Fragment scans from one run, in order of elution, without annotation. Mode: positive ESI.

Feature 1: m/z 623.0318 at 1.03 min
269.9362 3%
287.9486 4%
289.9428 6%
290.9265 4%
291.9406 4%
331.9527 10%
351.9597 8%
353.9563 4%
373.9667 4%
393.9705 19%
395.9644 4%
413.9763 14%
415.9713 12%
455.9865 18%
457.9807 6%
475.9922 20%
477.9883 39%
540.0054 85%
541.0098 12%
558.0158 30%
559.0164 4%
623.0305 100%

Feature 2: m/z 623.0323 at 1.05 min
287.9485 5%
289.9442 6%
290.9285 4%
291.9389 4%
331.9538 10%
351.9610 8%
353.9564 4%
373.9630 4%
393.9695 20%
395.9655 5%
413.9746 13%
415.9719 12%
455.9869 18%
457.9835 6%
475.9922 20%
477.9886 33%
478.9880 4%
540.0054 94%
541.0072 12%
558.0164 32%
559.0195 4%
623.0320 100%

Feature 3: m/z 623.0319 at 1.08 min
287.9473 4%
289.9442 5%
291.9382 4%
331.9535 12%
351.9591 8%
353.9539 5%
373.9655 4%
393.9706 23%
413.9760 13%
415.9724 13%
455.9857 18%
457.9817 6%
475.9934 24%
477.9888 38%
478.9891 5%
540.0061 99%
541.0092 11%
558.0163 33%
559.0214 4%
623.0312 100%

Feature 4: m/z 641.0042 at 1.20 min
123.9985 6%
162.0840 6%
213.1241 7%
217.0950 7%
231.0981 7%
231.1693 7%
247.1183 7%
302.1425 10%
305.0248 8%
330.2114 8%
332.1649 7%
336.0862 7%
372.1179 6%
393.9739 6%
430.0256 7%
444.0587 7%
488.0696 6%
517.0557 6%
540.0431 7%
591.8434 6%
602.0222 100%
603.0318 26%

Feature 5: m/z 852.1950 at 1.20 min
116.0726 6%
132.1048 10%
158.0497 3%
185.1687 7%
197.9060 3%
229.1546 51%
230.1581 8%
231.1711 100%
232.1736 21%
233.1530 10%
233.1766 3%
235.0580 2%
367.1550 2%
411.2306 2%
440.1364 3%
455.3077 3%
609.9769 2%
621.2388 3%
622.0314 82%
622.9822 2%
623.0351 14%
658.0466 2%

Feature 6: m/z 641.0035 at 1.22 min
186.0233 11%
201.1169 11%
231.1758 13%
257.0923 11%
262.1331 11%
264.1098 14%
268.9359 13%
288.9357 13%
289.0960 11%
294.0985 11%
296.1589 11%
302.1267 18%
367.0997 11%
398.1566 11%
414.1624 10%
537.9935 12%
575.1719 11%
582.0163 22%
602.0229 100%
603.0321 31%
622.0339 10%
641.0020 10%

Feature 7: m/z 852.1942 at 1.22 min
116.0779 6%
132.1060 5%
185.1564 3%
186.1691 3%
219.0348 3%
223.0252 3%
229.1561 29%
230.1521 4%
231.1694 100%
232.1710 14%
233.1534 5%
235.1018 4%
266.1082 3%
358.1035 4%
539.9845 3%
621.9473 3%
622.0303 80%
623.0359 24%
624.0297 4%
644.0054 3%
762.1417 3%
807.9883 4%

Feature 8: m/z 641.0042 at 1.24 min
187.1055 8%
188.0943 6%
221.1026 6%
225.1218 6%
234.1255 11%
289.1481 6%
291.9395 6%
331.0079 6%
374.9767 8%
381.1470 6%
389.1531 7%
396.1895 7%
404.1458 6%
478.2217 7%
519.0364 6%
540.0107 7%
602.0222 100%
603.0181 13%
623.0472 6%
633.1905 7%
637.9647 7%

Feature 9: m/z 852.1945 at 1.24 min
116.0760 15%
132.1087 9%
185.1623 4%
187.1728 3%
214.9232 3%
229.1576 27%
231.0905 7%
231.1706 100%
232.1680 6%
233.0771 4%
233.1483 9%
393.1364 4%
393.1834 4%
427.0608 4%
447.9910 5%
451.0578 6%
483.9654 4%
504.1959 4%
622.0320 64%
623.0342 14%
809.0002 3%
817.2172 3%

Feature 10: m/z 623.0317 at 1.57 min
125.9958 4%
269.9369 5%
287.9486 5%
289.9433 6%
290.9275 5%
291.9400 4%
331.9535 12%
351.9598 9%
353.9557 5%
373.9629 4%
393.9706 23%
413.9760 16%
415.9720 15%
455.9868 21%
457.9832 7%
475.9934 23%
477.9885 42%
478.9901 4%
540.0059 100%
541.0076 12%
558.0159 38%
623.0318 95%

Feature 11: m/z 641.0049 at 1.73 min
168.0108 11%
216.1333 6%
259.0321 6%
290.9760 6%
322.2690 8%
389.9909 7%
420.1635 6%
478.9808 6%
480.2098 6%
496.9597 6%
518.0040 20%
552.1473 7%
579.9561 6%
582.0308 12%
583.0242 8%
601.9256 11%
602.0254 100%
603.0297 11%
620.9774 7%
628.6223 7%
637.9841 7%
641.0078 28%

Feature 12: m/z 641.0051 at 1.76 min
249.1245 7%
257.1624 6%
310.1137 6%
326.1685 5%
352.0178 7%
359.1160 6%
422.7132 6%
430.1843 5%
431.1367 5%
443.1949 6%
482.1636 7%
519.9854 5%
576.7559 5%
595.9614 6%
602.0190 100%
603.0261 19%
641.0054 12%

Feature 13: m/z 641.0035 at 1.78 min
139.0481 9%
170.0799 8%
184.9764 9%
241.1473 9%
296.0928 8%
352.0341 10%
359.1897 8%
382.9215 10%
393.1706 10%
432.0463 9%
495.2555 9%
540.0090 12%
540.9879 11%
582.0299 18%
595.9822 10%
596.2436 9%
602.0269 100%
603.0191 34%
603.4391 8%
604.1653 9%
622.0243 15%
641.0051 30%

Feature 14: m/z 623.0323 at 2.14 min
269.9386 5%
289.9432 7%
290.9287 4%
329.9576 5%
331.9538 13%
351.9602 9%
353.9560 5%
373.9630 4%
393.9698 23%
395.9675 5%
413.9756 15%
415.9726 14%
416.9607 4%
455.9862 20%
457.9816 6%
475.9919 23%
477.9890 41%
478.9887 5%
540.0048 100%
541.0072 12%
558.0163 35%
623.0312 98%

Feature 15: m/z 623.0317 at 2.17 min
269.9375 4%
287.9474 5%
289.9430 6%
291.9394 5%
331.9535 13%
333.9480 4%
351.9594 9%
353.9567 5%
373.9625 4%
393.9700 23%
413.9769 15%
415.9723 13%
455.9880 23%
457.9828 7%
475.9934 24%
477.9886 40%
478.9858 4%
540.0060 100%
541.0085 13%
558.0170 36%
559.0188 5%
623.0330 95%

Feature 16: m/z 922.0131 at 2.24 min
170.0678 2%
205.0890 2%
226.0255 3%
268.1351 2%
279.0987 2%
301.0720 16%
301.1358 4%
302.0726 4%
305.1006 2%
319.0769 2%
332.7927 2%
334.9955 2%
384.1587 2%
416.1622 2%
443.9958 2%
556.4837 2%
579.0860 2%
650.5776 2%
676.6821 3%
678.0022 2%
790.0004 4%
922.0193 100%

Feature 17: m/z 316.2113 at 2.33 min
102.0968 97%
103.1010 7%
114.0933 12%
116.0764 11%
119.0953 8%
123.1225 44%
142.0551 11%
159.0870 8%
159.1165 100%
160.1206 9%
169.0757 6%
171.0758 9%
173.1289 25%
183.1130 8%
195.1119 6%
201.1292 8%
213.1231 19%
227.1132 8%
235.0664 7%
236.0300 7%
251.9688 7%
316.2102 55%

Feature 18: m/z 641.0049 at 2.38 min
110.0751 7%
143.1205 8%
171.1122 9%
195.0920 7%
209.0938 7%
213.1214 11%
230.1029 9%
237.1265 6%
258.0506 7%
287.1385 7%
343.1678 7%
363.1565 6%
367.2433 6%
410.2141 8%
477.0266 6%
477.9901 7%
511.1703 6%
602.0262 100%
603.0331 28%
621.0077 9%
622.0347 11%
640.9954 14%

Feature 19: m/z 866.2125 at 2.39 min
195.0140 3%
199.1839 3%
211.0703 3%
215.1285 5%
245.1867 100%
246.1905 16%
247.1954 3%
307.0786 3%
368.1879 3%
419.1044 3%
446.1558 3%
453.1586 4%
461.2743 3%
477.0299 3%
528.1744 3%
532.0294 3%
588.5005 4%
622.0331 35%
623.0308 3%
661.0206 4%
706.0029 3%
730.2898 3%

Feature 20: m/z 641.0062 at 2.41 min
102.0582 9%
134.0880 10%
196.0459 8%
213.1274 15%
228.0908 7%
241.1206 7%
294.1801 9%
299.0137 8%
330.9306 7%
424.2209 7%
454.1543 11%
479.2688 7%
483.1188 8%
502.6587 8%
503.2308 7%
510.9101 7%
540.0036 8%
601.9553 9%
602.0200 100%
604.0214 14%
622.0203 9%
622.2455 7%

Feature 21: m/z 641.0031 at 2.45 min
129.1064 12%
138.0564 11%
196.0964 11%
213.1258 17%
230.1295 12%
257.1522 12%
267.1662 21%
275.0942 12%
301.0722 22%
314.1791 16%
364.1797 12%
395.1632 13%
465.1216 12%
477.9736 20%
478.1824 15%
518.0179 12%
541.9991 19%
552.6755 14%
582.0169 14%
602.0258 100%
603.0016 20%
604.2449 14%

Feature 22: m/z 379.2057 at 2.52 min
103.0612 16%
110.0781 17%
114.0959 100%
115.0980 16%
116.0775 12%
120.0844 84%
136.0795 44%
159.0951 15%
175.0867 25%
186.0975 11%
189.1044 13%
198.1158 42%
201.1232 13%
216.1264 36%
217.0968 14%
217.1497 20%
223.1045 13%
234.1269 38%
235.1129 14%
259.1683 36%
269.1647 14%
295.1691 14%

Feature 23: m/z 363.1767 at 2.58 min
116.0747 60%
120.0820 50%
128.0752 12%
128.1128 11%
132.0861 38%
136.0794 17%
138.0584 14%
152.1103 12%
156.0680 12%
160.0937 12%
170.1207 11%
174.0819 24%
176.0918 27%
185.0946 14%
186.0761 42%
188.0958 22%
204.0875 100%
219.1494 16%
220.0960 16%
221.1283 19%
231.1760 12%
317.1698 16%

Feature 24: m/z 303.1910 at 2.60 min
98.1017 12%
102.0614 4%
116.0739 7%
120.0854 10%
121.0948 3%
125.0755 3%
130.0705 4%
132.0826 5%
136.0733 4%
140.0855 4%
144.1042 33%
145.1123 4%
156.0692 5%
158.1209 100%
159.0932 25%
159.1220 17%
170.0646 9%
188.0705 4%
197.1089 4%
205.1004 3%
209.1314 4%
231.1304 4%

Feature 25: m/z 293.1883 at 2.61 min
102.0963 34%
110.0779 6%
120.0821 5%
123.1213 23%
124.1243 3%
130.0703 4%
136.0803 28%
137.0833 4%
145.0554 21%
154.1189 3%
167.0943 3%
175.1269 5%
184.1676 4%
193.1427 6%
202.1089 100%
203.1112 11%
204.1110 5%
223.0521 6%
228.1212 8%
284.1829 5%
288.2000 4%
291.1455 3%

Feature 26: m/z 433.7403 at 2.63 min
116.0755 13%
120.0850 13%
136.0789 14%
157.1361 100%
173.1278 14%
185.0939 28%
185.1288 39%
186.0883 11%
186.1286 14%
193.0968 18%
196.0615 13%
199.1064 21%
201.1216 15%
215.1425 13%
219.1288 11%
229.1197 17%
255.1421 24%
256.0720 21%
271.1723 11%
284.1627 12%
300.1588 11%
356.1849 11%

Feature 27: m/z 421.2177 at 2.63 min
98.1036 9%
120.0849 13%
133.0518 98%
134.0580 5%
136.0792 6%
144.1042 33%
180.1012 5%
187.1105 6%
190.0763 4%
216.1229 4%
223.0498 4%
227.1076 5%
241.0531 4%
243.1698 6%
244.1160 6%
247.1063 5%
258.1341 24%
262.1279 28%
265.0612 4%
276.1449 100%
277.1497 8%
293.1201 4%

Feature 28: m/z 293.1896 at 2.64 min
102.0970 42%
110.0758 6%
116.0745 5%
123.1206 19%
129.1086 11%
136.0781 19%
145.0526 26%
162.0801 4%
175.1217 4%
179.0925 4%
183.1176 5%
184.1628 4%
193.1414 10%
195.0845 6%
197.1048 5%
201.1291 7%
202.1083 100%
203.1133 18%
209.1150 4%
211.1629 4%
228.1248 5%
288.2067 4%

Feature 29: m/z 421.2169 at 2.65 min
95.0689 5%
98.1026 17%
103.0435 5%
120.0840 11%
133.0517 100%
134.0551 9%
144.1056 57%
149.0765 10%
159.0943 5%
161.0446 4%
187.1135 4%
213.1252 5%
216.1250 4%
243.1692 7%
244.1204 7%
258.1361 18%
262.1277 51%
276.1444 90%
277.1488 8%
293.1185 9%
405.1634 6%
421.2113 5%

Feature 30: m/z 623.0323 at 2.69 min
269.9377 4%
287.9476 4%
289.9429 7%
291.9384 4%
331.9523 11%
333.9476 4%
351.9604 8%
353.9549 5%
373.9647 5%
393.9694 22%
413.9760 15%
415.9715 15%
455.9861 20%
457.9825 6%
475.9936 22%
477.9887 39%
478.9860 4%
540.0060 100%
541.0090 12%
558.0167 33%
559.0222 4%
623.0316 90%

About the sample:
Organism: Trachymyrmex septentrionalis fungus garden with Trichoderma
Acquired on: impact
Preparation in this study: DCM:MeOH 2:1 extraction; UltiMate 3000 UPLC, Kinetex 1.7 um C18 column (50x2.1 mm), Maxis Q-TOF (Bruker) ESI positive MS/MS.
Run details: treatment: Trichoderma sp. JKS1884; material: fungus garden; extract: dichloromethane-methanol 2:1
Dataset: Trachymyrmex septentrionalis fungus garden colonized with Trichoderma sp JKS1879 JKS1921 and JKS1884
